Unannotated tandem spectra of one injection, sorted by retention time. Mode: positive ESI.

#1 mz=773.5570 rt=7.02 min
59.0637 3, 124.9985 2, 184.0732 51, 185.0773 15, 186.0765 12, 282.2789 5,
328.3121 3, 339.2948 3, 340.2986 2, 341.2995 3, 343.3072 5, 575.5546 4,
592.5647 21, 593.5684 68, 604.5402 11, 610.5796 33, 611.5776 100, 628.5302 3,
629.5670 4, 630.5448 18, 631.5532 12, 632.5248 2, 632.5587 16, 738.6128 2,
755.6106 4, 771.0919 3

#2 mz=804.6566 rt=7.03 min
184.0732 15, 746.6028 100, 804.6570 11

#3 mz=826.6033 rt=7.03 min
59.0628 2, 184.0746 2, 341.3001 4, 627.5286 72, 768.5482 48, 808.6719 4,
826.6038 100

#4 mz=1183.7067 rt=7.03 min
289.1525 25, 402.2338 14, 588.3063 15, 614.3381 23, 641.4218 12, 716.3583 13,
746.5880 15, 781.5165 13, 902.4866 18, 937.1079 31, 937.6145 13, 993.6436 22,
993.6693 16, 994.1531 18, 1050.0116 14, 1050.1887 34, 1050.6957 26, 1087.6615 32,
1120.3583 45, 1120.6923 100, 1121.0437 13, 1123.7078 28, 1124.2356 14, 1139.7133 24,
1173.2577 45, 1173.7451 20, 1173.7758 14, 1178.0494 48

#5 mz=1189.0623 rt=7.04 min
289.1501 6, 614.3298 5, 713.3909 3, 768.5564 2, 769.5530 2, 831.0339 4,
887.5721 5, 937.1116 9, 993.6443 8, 996.5402 3, 1014.5646 4, 1015.5425 3,
1049.6388 2, 1050.1885 10, 1087.3373 7, 1087.6654 3, 1120.3605 36, 1120.6932 11,
1123.7325 9, 1139.3663 5, 1173.2656 11, 1173.7606 3, 1177.3694 3, 1177.7108 10,
1178.0500 4, 1183.3853 100, 1183.7180 29, 1189.0568 8

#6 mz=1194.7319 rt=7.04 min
289.1490 5, 614.3242 3, 713.3948 2, 803.4018 3, 831.0292 2, 887.5714 3,
902.4738 3, 937.1078 5, 993.6476 6, 1014.5549 3, 1050.1886 6, 1087.3373 7,
1087.6633 2, 1120.3573 33, 1120.6943 10, 1123.7295 6, 1139.3728 5, 1173.2560 9,
1177.3859 2, 1177.7091 9, 1178.0504 3, 1183.3843 100, 1183.7198 23, 1184.0503 3,
1189.0588 10, 1189.3917 3, 1194.7343 4

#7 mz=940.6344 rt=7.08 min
184.0727 10, 746.6017 100, 940.6302 28

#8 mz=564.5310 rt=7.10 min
250.2538 5, 262.2527 79, 280.2623 13, 284.3011 2, 528.5106 8, 529.4608 9,
546.5216 100, 564.5308 23

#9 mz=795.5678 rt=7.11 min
184.0728 47, 185.0744 5, 526.3246 2, 653.5471 7, 654.5518 100, 736.5345 4,
793.0684 3

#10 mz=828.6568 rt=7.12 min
184.0734 13, 630.6124 2, 648.6255 4, 666.6356 3, 762.5990 3, 768.5996 2,
770.6059 100, 810.6811 7, 828.6503 30

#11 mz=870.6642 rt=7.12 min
184.0730 10, 685.6068 46, 812.6182 100, 870.6676 12

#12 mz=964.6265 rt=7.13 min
184.0740 10, 770.6028 100, 964.6400 39

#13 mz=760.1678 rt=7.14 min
125.0007 4, 184.0741 100, 741.6234 4

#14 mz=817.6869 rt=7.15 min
184.0737 21, 632.5650 3, 759.6330 100, 817.6797 14

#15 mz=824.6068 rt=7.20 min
184.0725 100, 185.0771 11, 186.0782 7, 263.2591 3, 626.5992 3, 627.5642 3,
627.5889 17, 644.5923 28, 644.6229 8, 645.5956 5, 662.6040 52, 683.5725 6,
683.6107 3, 764.4590 4, 765.6149 7, 766.5661 5, 766.6076 21, 766.6618 3,
767.6469 3, 788.6348 9, 789.6371 64, 789.6666 12, 806.6380 7, 807.6544 42

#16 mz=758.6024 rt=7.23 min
184.0735 18, 265.2536 1, 292.2975 3, 308.2943 1, 310.3171 1, 313.2684 1,
337.2776 1, 338.2295 1, 339.2910 7, 390.2762 5, 464.3108 1, 504.3351 1,
561.5251 2, 578.5761 1, 579.5352 1, 587.5209 1, 587.5472 1, 589.5502 1,
594.5743 1, 595.5696 1, 596.5939 2, 617.5516 19, 756.1653 1, 758.5998 100

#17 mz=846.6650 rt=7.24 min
184.0741 13, 788.6126 100, 846.6646 13

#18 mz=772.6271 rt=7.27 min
252.2672 3, 264.2686 18, 562.5535 8, 574.5531 38, 576.5660 5, 592.5634 42,
610.5742 4, 754.6153 100, 772.6255 33

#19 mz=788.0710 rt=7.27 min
124.9997 2, 184.0734 100, 185.0759 5, 786.0789 3

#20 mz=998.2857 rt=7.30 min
221.0838 2, 223.0635 3, 266.9988 3, 281.0512 11, 285.0093 1, 295.1024 1,
297.0818 3, 299.0604 3, 341.0173 12, 355.0695 39, 359.0276 3, 371.1009 46,
415.0350 3, 429.0880 34, 445.1194 30, 503.1064 18, 519.1358 7, 577.1224 1,
593.1555 1, 651.1393 1, 725.1601 2, 741.1908 1, 947.2145 2, 963.2470 24,
995.0722 1, 998.2822 100

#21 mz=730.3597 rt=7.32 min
121.1013 2, 265.2506 3, 292.3005 4, 293.3041 4, 305.2868 2, 306.2899 2,
308.2996 2, 337.2743 3, 338.2744 5, 339.2892 88, 340.2924 100, 341.2952 27,
390.2758 41, 391.2791 48, 392.2834 16, 393.2967 2, 462.2979 4, 463.3017 6,
464.3092 2, 465.3140 2, 587.5389 6, 588.5414 32, 589.5480 43, 711.5447 4,
712.5494 4

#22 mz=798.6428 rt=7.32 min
184.0721 2, 262.2519 6, 264.2690 7, 588.5706 6, 600.5667 35, 602.5858 4,
618.5799 37, 636.5875 5, 657.5676 11, 780.6318 100, 798.6343 51

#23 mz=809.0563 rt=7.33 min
184.0702 20, 264.2706 12, 265.2718 9, 282.2848 19, 290.2876 6, 510.3792 5,
624.5430 7, 624.5767 7, 625.5698 39, 627.5880 5, 628.5977 100, 628.6247 12,
629.6007 9, 646.5892 20, 646.6136 87, 667.5453 16, 667.5701 13, 748.5533 4,
749.5642 58, 749.6301 5, 750.5519 10, 783.6392 5, 788.6132 35, 790.6150 6,
790.6651 6, 790.6884 5, 806.0610 9, 809.0670 16

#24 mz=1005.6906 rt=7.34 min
184.0734 11, 811.5984 2, 811.6649 100, 1005.6938 19

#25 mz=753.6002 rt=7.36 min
203.1800 5, 204.1828 2, 269.2279 4, 270.2309 2, 294.3170 6, 295.3186 3,
307.2996 6, 308.3028 4, 361.2743 91, 362.2773 100, 392.2925 65, 393.2961 58,
466.3268 3, 467.3313 2, 484.2783 7, 485.2851 10, 611.5360 5, 612.5405 65,
735.5490 8, 751.1373 3

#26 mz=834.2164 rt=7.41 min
184.0725 3, 223.0630 6, 266.9975 5, 281.0507 10, 285.0102 2, 297.0806 4,
299.0621 3, 341.0164 14, 355.0692 47, 359.0286 3, 371.1008 52, 429.0871 25,
445.1182 30, 447.0973 3, 503.1079 2, 519.1404 1, 834.2153 100

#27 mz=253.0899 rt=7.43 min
59.0638 32, 88.9376 3, 114.9539 3, 116.9694 70, 134.9803 6, 152.9912 4,
195.0372 100, 253.0923 11

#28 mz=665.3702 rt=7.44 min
159.0810 13, 177.0877 7, 177.0989 3, 215.0822 6, 215.1434 25, 223.0537 2,
241.0616 3, 259.0664 2, 259.0740 4, 271.2068 7, 279.1147 11, 297.1237 14,
305.0414 7, 315.1299 5, 315.1523 3, 353.1864 4, 361.1005 6, 371.1946 4,
417.1473 6, 417.1738 6, 485.2668 8, 503.2916 7, 511.2000 19, 549.2594 2,
567.2600 100, 567.2903 13, 623.3228 99, 665.3657 55

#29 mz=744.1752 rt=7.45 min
213.1131 4, 264.2686 29, 265.2486 10, 306.3170 7, 339.2876 100, 340.2906 91,
353.3033 60, 354.3025 11, 354.3136 19, 390.2799 20, 391.2536 16, 391.2773 4,
404.2916 88, 405.2927 46, 411.7358 4, 462.2907 9, 470.3502 13, 477.3192 9,
552.5040 28, 602.5182 5, 602.5522 32, 602.5745 20, 603.5347 39, 605.5394 5,
628.5237 20, 628.5502 5, 708.5847 32, 725.5696 16

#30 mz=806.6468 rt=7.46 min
184.0733 100, 185.0773 12, 262.2521 3, 264.2686 6, 605.5432 2, 607.5584 2,
626.5847 23, 628.6080 4, 644.5958 8, 665.5789 8, 748.6188 70, 804.0723 2,
804.6180 3

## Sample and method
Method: positive ion mode
Run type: pooled QC
Project: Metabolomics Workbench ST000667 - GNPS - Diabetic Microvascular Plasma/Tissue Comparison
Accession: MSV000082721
